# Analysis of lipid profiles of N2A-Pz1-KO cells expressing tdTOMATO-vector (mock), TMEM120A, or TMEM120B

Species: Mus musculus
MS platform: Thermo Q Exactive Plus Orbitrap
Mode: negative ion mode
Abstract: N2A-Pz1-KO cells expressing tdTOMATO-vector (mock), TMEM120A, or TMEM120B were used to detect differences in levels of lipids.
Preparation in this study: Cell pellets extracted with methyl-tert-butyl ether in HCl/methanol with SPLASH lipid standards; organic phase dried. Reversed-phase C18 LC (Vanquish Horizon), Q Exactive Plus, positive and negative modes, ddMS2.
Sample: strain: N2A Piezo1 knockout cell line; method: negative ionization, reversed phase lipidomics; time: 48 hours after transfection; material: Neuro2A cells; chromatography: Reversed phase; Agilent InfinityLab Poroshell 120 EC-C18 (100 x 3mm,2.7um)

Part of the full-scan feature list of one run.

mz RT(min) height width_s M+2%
1595.2357 14.23 3.4e5 8 -
922.6573 14.23 3.0e5 13 -
844.6468 14.23 3.0e5 21 -
875.6176 14.23 2.6e5 12 -
831.6608 14.23 2.5e5 17 -
653.5472 14.23 2.2e5 12 -
481.4262 14.23 2.1e5 15 -
643.4962 14.23 1.8e5 10 -
926.6127 14.23 1.4e5 34 -
702.5192 14.23 8.5e4 11 -
492.8888 14.23 8.0e4 6 -
857.6786 14.25 5.1e5 18 20
699.5220 14.25 2.7e5 12 -
1492.1657 14.25 2.7e5 16 51
555.4421 14.25 2.6e5 11 -
700.5264 14.25 2.0e5 8 -
601.4603 14.25 1.8e5 8 -
807.5522 14.25 1.6e5 11 -
1543.1847 14.25 1.5e5 11 -
687.5218 14.25 1.2e5 4 -
1010.6326 14.25 9.5e4 6 -
908.5643 14.25 7.0e4 5 -
852.5776 14.26 2.3e5 14 -
669.5113 14.26 2.2e5 12 -
783.5915 14.26 1.5e5 13 -
754.6233 14.26 1.1e5 16 -
876.5766 14.28 1.9e5 12 -
700.5462 14.28 1.3e5 19 -
766.5783 14.28 1.0e5 13 -
465.4676 14.29 5.5e5 23 -
1620.2466 14.29 4.8e5 9 48
759.5796 14.29 4.3e5 11 -
868.6469 14.29 3.7e5 13 -
1554.2380 14.29 1.2e5 8 -
1568.1983 14.29 1.0e5 5 -
297.2798 14.29 7.0e4 8 -
675.5222 14.30 5.0e5 12 -
1118.2926 14.30 5.0e5 10 -
1580.2543 14.30 3.7e5 8 -
820.5878 14.30 3.3e5 11 -
1607.2727 14.30 3.2e5 10 -
1646.2723 14.30 2.7e5 7 -
1544.1976 14.30 2.3e5 9 -
784.5866 14.30 1.6e5 25 -
695.5481 14.30 1.2e5 11 -
809.6051 14.32 5.5e5 16 17
886.6569 14.32 4.5e5 18 -
946.3378 14.32 4.5e5 10 -
1518.1835 14.32 4.2e5 8 33
599.5288 14.32 3.1e5 8 30
638.5730 14.32 2.4e5 19 -
725.5369 14.32 2.3e5 13 -
782.5875 14.32 2.0e5 13 -
695.5286 14.32 1.9e5 8 -
1619.2994 14.32 1.5e5 9 -
923.6598 14.32 1.5e5 16 -
627.4763 14.32 1.2e5 13 -
628.4797 14.32 1.2e5 12 -
1579.2430 14.32 1.1e5 7 -
538.4920 14.32 1.1e5 8 -
626.5480 14.33 5.4e5 13 -
239.0597 14.33 2.7e5 63 -
742.5762 14.33 2.7e5 12 -
313.0785 14.33 2.3e5 45 -
735.5785 14.33 1.8e5 9 -
836.5824 14.33 1.2e5 11 -
848.6877 14.33 1.2e5 12 -
613.5053 14.33 1.0e5 10 -
908.6985 14.34 4.2e5 13 18
821.5914 14.34 2.8e5 10 -
1504.2055 14.34 2.4e5 11 65
825.6052 14.34 1.9e5 13 -
556.4455 14.34 1.3e5 10 -
527.3952 14.34 1.3e5 12 -
740.6422 14.34 1.3e5 8 -
611.5737 14.34 1.2e5 8 -
821.5686 14.34 9.3e4 24 -
812.5810 14.36 4.7e5 16 -
758.5733 14.36 3.4e5 14 -
836.6257 14.36 3.3e5 13 -
1606.2689 14.36 3.2e5 10 -
537.4885 14.36 2.5e5 17 -
676.6710 14.36 1.6e5 11 -
1235.8390 14.36 1.5e5 14 -
1264.3068 14.36 1.5e5 14 -
1620.3028 14.36 1.4e5 11 -
1478.1900 14.36 1.2e5 8 -
851.6516 14.36 9.3e4 13 -
654.4951 14.36 9.2e4 13 -
538.5200 14.36 6.2e4 5 -
717.5815 14.37 1.8e5 13 -
1645.3248 14.37 1.4e5 9 -
761.5945 14.37 1.2e5 18 -
906.6618 14.37 1.1e5 12 -
976.6664 14.37 1.0e5 13 -
1662.2638 14.37 1.0e5 5 -
743.5969 14.37 9.6e4 12 -
892.6086 14.37 8.9e4 8 -
568.5506 14.39 3.1e5 11 -
428.8738 14.39 3.0e5 480 -
1623.2623 14.39 1.3e5 13 -
882.3334 14.39 9.5e4 21 -
835.6199 14.40 5.8e5 16 -
675.6678 14.40 3.0e5 11 -
1648.2869 14.40 2.6e5 9 -
622.5205 14.40 1.1e5 8 -
495.4417 14.40 1.1e5 11 -
704.5121 14.40 8.7e4 6 -
645.5583 14.40 8.7e4 11 -
869.6960 14.41 3.7e5 13 -
874.7008 14.41 3.0e5 14 -
813.5842 14.41 2.6e5 15 -
639.5208 14.41 2.3e5 16 -
847.6490 14.41 2.0e5 13 -
833.6139 14.41 1.4e5 11 -
826.6096 14.41 1.3e5 6 -
747.5749 14.41 9.4e4 8 -
1689.2820 14.41 8.2e4 5 -
709.5638 14.41 7.4e4 11 -
850.6487 14.43 3.4e5 14 -
1364.2967 14.43 3.3e5 12 -
933.7089 14.43 2.6e5 15 -
820.6462 14.43 2.5e5 19 -
954.7017 14.43 2.2e5 14 -
227.0541 14.43 1.7e5 54 -
1546.2119 14.43 1.4e5 16 -
679.5441 14.43 1.3e5 9 -
690.5724 14.43 1.3e5 10 -
958.6705 14.43 1.3e5 23 -
999.5736 14.43 1.3e5 8 -
785.5926 14.43 1.1e5 10 -
821.6330 14.43 9.7e4 8 -
1687.3325 14.43 8.3e4 8 -
723.5790 14.43 7.1e4 9 -
628.5438 14.44 4.5e5 12 -
1649.2910 14.44 2.0e5 9 -
1129.5939 14.44 1.4e5 14 -
663.5334 14.44 1.1e5 12 -
768.5938 14.44 8.9e4 10 -
1663.2707 14.44 8.6e4 7 -
934.7132 14.46 3.4e5 14 -
457.4070 14.46 2.1e5 11 -
429.0507 14.46 1.2e5 97 -
1690.2927 14.46 1.0e5 6 -
1501.1581 14.46 8.1e4 9 -
695.6321 14.46 7.8e4 7 -
478.3959 14.46 7.8e4 9 -
721.5443 14.46 7.4e4 6 -
953.6984 14.47 4.1e5 15 -
936.6721 14.47 3.7e5 14 23
850.6144 14.47 3.4e5 13 -
924.6727 14.47 2.1e5 16 -
496.4371 14.47 1.8e5 13 -
1033.7628 14.47 1.5e5 12 -
715.6063 14.47 1.5e5 7 -
940.6668 14.47 1.4e5 18 -
729.5807 14.47 9.9e4 12 -
909.6810 14.47 9.7e4 10 -
664.5882 14.47 9.4e4 8 -
866.5936 14.47 8.3e4 5 -
640.5241 14.47 8.2e4 12 -
292.0251 14.47 8.0e4 4 -
910.6561 14.47 7.7e4 10 -
903.6819 14.48 2.6e5 8 -
665.5363 14.48 2.2e5 18 -
854.5936 14.48 1.5e5 12 -
501.4139 14.48 1.1e5 8 -
631.4996 14.48 9.4e4 8 -
389.2893 14.48 7.3e4 17 -
540.4630 14.48 6.5e4 7 -
671.5269 14.50 5.5e5 11 -
846.6626 14.50 5.1e5 20 -
877.6324 14.50 4.3e5 14 -
903.6480 14.50 2.2e5 11 -
630.5406 14.50 1.5e5 8 -
740.6202 14.50 1.5e5 11 -
699.5794 14.50 1.2e5 11 -
754.6593 14.50 1.2e5 10 -
690.5542 14.50 1.1e5 17 -
592.5672 14.50 9.5e4 7 -
719.7297 14.50 9.2e4 5 -
897.7093 14.50 8.7e4 11 -
417.3221 14.50 8.1e4 18 -
1573.2312 14.50 7.9e4 8 -
744.5910 14.51 4.5e5 12 -
603.4760 14.51 3.3e5 10 -
747.7241 14.51 2.4e5 10 -
477.3926 14.51 2.3e5 11 -
1464.2949 14.51 2.1e5 9 -
1032.7599 14.51 2.0e5 13 -
737.5947 14.51 2.0e5 13 -
856.6922 14.51 1.9e5 13 -
670.5310 14.51 1.7e5 8 -
885.6815 14.51 1.4e5 14 -
583.5670 14.51 1.2e5 14 -
463.4520 14.51 1.1e5 13 -
852.6123 14.51 9.9e4 17 -
749.5966 14.51 8.8e4 14 -
1130.5969 14.51 8.7e4 8 -
760.5167 14.51 8.4e4 9 -
764.5472 14.51 8.1e4 14 -
710.6317 14.51 6.8e4 5 -
728.5775 14.53 4.0e5 14 -
477.4676 14.53 3.5e5 15 -
982.6769 14.53 3.2e5 14 -
492.4866 14.53 3.1e5 13 -
838.5985 14.53 1.8e5 14 -
636.5938 14.53 1.5e5 10 -
887.6217 14.53 1.1e5 11 -
1034.7666 14.53 1.0e5 6 -
654.5589 14.54 3.3e5 11 -
689.5377 14.54 2.2e5 16 -
962.6901 14.54 1.8e5 11 -
876.6299 14.54 1.8e5 13 -
657.5150 14.54 1.7e5 12 -
908.6777 14.54 1.6e5 14 -
880.6097 14.54 1.5e5 22 -
901.6013 14.54 9.4e4 10 -
887.5679 14.54 8.0e4 12 -
941.6988 14.54 7.7e4 8 -
707.5957 14.56 6.0e5 11 -
822.6033 14.56 5.6e5 12 -
680.5768 14.56 3.9e5 11 -
700.5182 14.56 2.7e5 10 -
674.5033 14.56 2.1e5 10 -
766.6382 14.56 2.0e5 12 -
885.7093 14.56 1.3e5 15 -
345.2817 14.56 1.3e5 40 -
1011.7667 14.56 1.2e5 13 -
317.2504 14.56 1.1e5 29 -
213.1497 14.56 7.7e4 16 -
477.0275 14.56 7.2e4 7 -
715.5530 14.57 5.3e5 10 -
782.6096 14.57 4.6e5 13 -
884.6781 14.57 2.5e5 13 -
724.6472 14.57 1.7e5 11 -
951.6941 14.57 1.1e5 15 -
1465.2981 14.57 1.0e5 9 -
270.2520 14.57 6.9e4 10 -
696.5483 14.58 2.4e5 9 -
962.7854 14.58 1.8e5 9 -
811.6219 14.58 1.6e5 12 -
739.6108 14.58 1.3e5 12 -
632.4919 14.58 1.3e5 12 -
226.0577 14.58 1.1e5 7 -
288.9977 14.58 7.6e4 11 -
888.6729 14.60 3.3e5 18 -
787.6114 14.60 2.4e5 12 -
800.6094 14.60 2.3e5 11 -
767.6415 14.60 1.4e5 10 -
874.5848 14.60 1.3e5 8 -
897.6817 14.60 1.1e5 14 -
1037.7813 14.60 8.9e4 11 -
770.6094 14.60 8.7e4 11 -
656.5107 14.61 5.2e5 12 -
666.6041 14.61 4.9e5 15 -
655.5075 14.61 4.5e5 13 -
727.5529 14.61 4.0e5 11 -
741.5684 14.61 3.4e5 10 -
682.5281 14.61 3.4e5 15 -
847.6660 14.61 3.2e5 19 -
708.5990 14.61 3.2e5 12 -
680.5131 14.61 2.0e5 9 -
950.6909 14.61 1.7e5 16 -
447.4207 14.61 1.1e5 9 -
685.5432 14.61 1.0e5 8 -
807.5896 14.61 9.6e4 13 -
690.6056 14.61 9.2e4 8 -
848.6211 14.63 4.1e5 14 -
916.6658 14.63 3.4e5 12 -
863.6533 14.63 2.1e5 13 -
654.5784 14.63 1.9e5 9 -
722.5635 14.63 1.1e5 8 -
726.5335 14.63 1.1e5 10 -
698.6317 14.63 1.0e5 6 -
651.9124 14.63 7.8e4 6 -
297.2798 14.63 7.7e4 8 -
624.9201 14.63 7.3e4 8 -
723.5598 14.64 4.7e5 10 -
942.6825 14.64 3.4e5 16 -
706.5279 14.64 3.3e5 11 -
956.7175 14.64 2.9e5 13 -
765.5699 14.64 2.4e5 11 -
747.5592 14.64 2.2e5 10 -
937.7320 14.64 1.8e5 9 -
768.6748 14.64 1.7e5 10 -
932.7206 14.64 1.6e5 10 -
763.6120 14.64 1.5e5 10 -
669.5785 14.64 1.3e5 10 -
435.4207 14.64 1.2e5 11 -
866.5938 14.64 6.7e4 7 -
927.6103 14.65 4.1e5 12 -
840.6141 14.65 2.9e5 14 -
837.6384 14.65 2.6e5 13 -
896.6778 14.65 1.6e5 14 -
683.5317 14.65 1.3e5 12 -
694.6280 14.65 8.7e4 7 -
566.5519 14.67 6.0e5 11 -
717.7138 14.67 2.6e5 13 -
565.5203 14.67 2.0e5 16 -
641.5366 14.67 1.8e5 14 -
1046.5733 14.67 1.7e5 11 -
1127.5981 14.67 1.6e5 10 -
1345.9167 14.67 1.6e5 13 -
681.5057 14.67 9.9e4 5 -
930.5847 14.67 9.7e4 5 -
1089.6214 14.67 8.9e4 8 -
366.2707 14.67 7.1e4 6 -
507.5145 14.68 5.1e5 24 -
1043.5989 14.68 4.5e5 12 -
1030.5789 14.68 4.3e5 11 -
887.6971 14.68 4.0e5 14 -
936.7287 14.68 3.4e5 13 -
679.5099 14.68 3.0e5 10 -
935.7245 14.68 3.0e5 15 -
742.6572 14.68 2.2e5 10 -
581.5625 14.68 2.1e5 10 -
943.6859 14.68 1.9e5 13 -
695.5960 14.68 1.7e5 11 -
923.6962 14.68 1.4e5 13 -
900.7281 14.68 1.2e5 13 -
1003.5604 14.68 1.1e5 8 -
938.6884 14.68 8.4e4 4 -
812.6173 14.68 7.3e4 9 -
955.7137 14.70 4.7e5 14 -
596.5623 14.70 3.9e5 11 -
849.6651 14.70 3.8e5 13 40
969.7570 14.70 3.3e5 12 -
611.5260 14.70 3.2e5 10 -
571.5340 14.70 2.6e5 10 -
914.6879 14.70 2.1e5 16 -
685.4649 14.70 1.6e5 14 -
598.5876 14.70 1.6e5 11 -
825.6228 14.70 1.5e5 17 -
910.6928 14.70 1.3e5 14 -
653.6108 14.70 8.0e4 6 -
1371.9317 14.71 4.1e5 19 -
657.5939 14.71 3.3e5 10 -
876.7175 14.71 2.2e5 13 -
657.5031 14.71 1.2e5 9 -
691.5534 14.71 1.1e5 19 -
687.5582 14.71 1.0e5 7 -
1039.7975 14.71 8.9e4 9 -
742.6348 14.72 4.0e5 10 -
667.5519 14.72 3.3e5 14 -
922.6931 14.72 2.0e5 15 -
609.9023 14.72 1.3e5 45 -
745.6126 14.72 1.2e5 15 -
217.0031 14.72 9.5e4 20 -
597.5666 14.74 1.9e5 9 -
718.5854 14.74 1.4e5 14 -
612.5297 14.74 1.4e5 9 -
962.7469 14.74 1.4e5 13 -
761.6190 14.74 1.2e5 11 -
621.4740 14.74 1.1e5 14 -
866.6308 14.74 1.1e5 30 -
565.4393 14.74 1.0e5 6 -
622.5783 14.74 9.6e4 8 -
431.0479 14.74 7.7e4 15 -
995.7720 14.75 2.1e5 12 -
899.7250 14.75 1.9e5 14 -
622.5972 14.75 1.9e5 13 -
685.5639 14.75 1.2e5 24 -
848.6786 14.75 1.1e5 16 -
738.6626 14.75 1.0e5 7 -
509.4936 14.75 9.0e4 8 -
821.5680 14.75 7.0e4 5 -
984.6926 14.77 4.4e5 13 19
1372.9351 14.77 3.8e5 18 -
905.6633 14.77 3.6e5 15 -
657.5477 14.77 2.9e5 11 -
964.7052 14.77 2.7e5 15 -
970.7600 14.77 2.2e5 11 -
824.6198 14.77 2.2e5 18 -
1010.7075 14.77 2.2e5 14 -
750.5945 14.77 2.0e5 11 -
777.6277 14.77 1.2e5 8 -
864.6562 14.77 1.2e5 13 -
1346.9203 14.77 1.0e5 14 -
353.3424 14.77 8.1e4 14 -
976.7052 14.77 8.1e4 9 -
717.5682 14.78 3.3e5 11 -
952.7073 14.78 2.9e5 19 -
878.6447 14.78 2.6e5 13 32
698.4727 14.78 2.3e5 9 -
789.7728 14.78 2.2e5 10 -
524.4683 14.78 1.8e5 12 -
712.6469 14.78 1.1e5 14 -
665.6281 14.78 7.5e4 5 -
826.6350 14.79 5.5e5 15 26
699.5601 14.79 3.5e5 9 -
880.6842 14.79 2.2e5 12 -
772.6251 14.79 1.9e5 11 -
431.3370 14.79 1.3e5 39 -
412.2857 14.79 1.1e5 9 -
620.5994 14.79 1.0e5 10 -
1121.3152 14.79 9.4e4 5 -
305.0231 14.79 8.7e4 21 -
874.6373 14.79 8.3e4 7 -
1397.9462 14.81 5.3e5 16 -
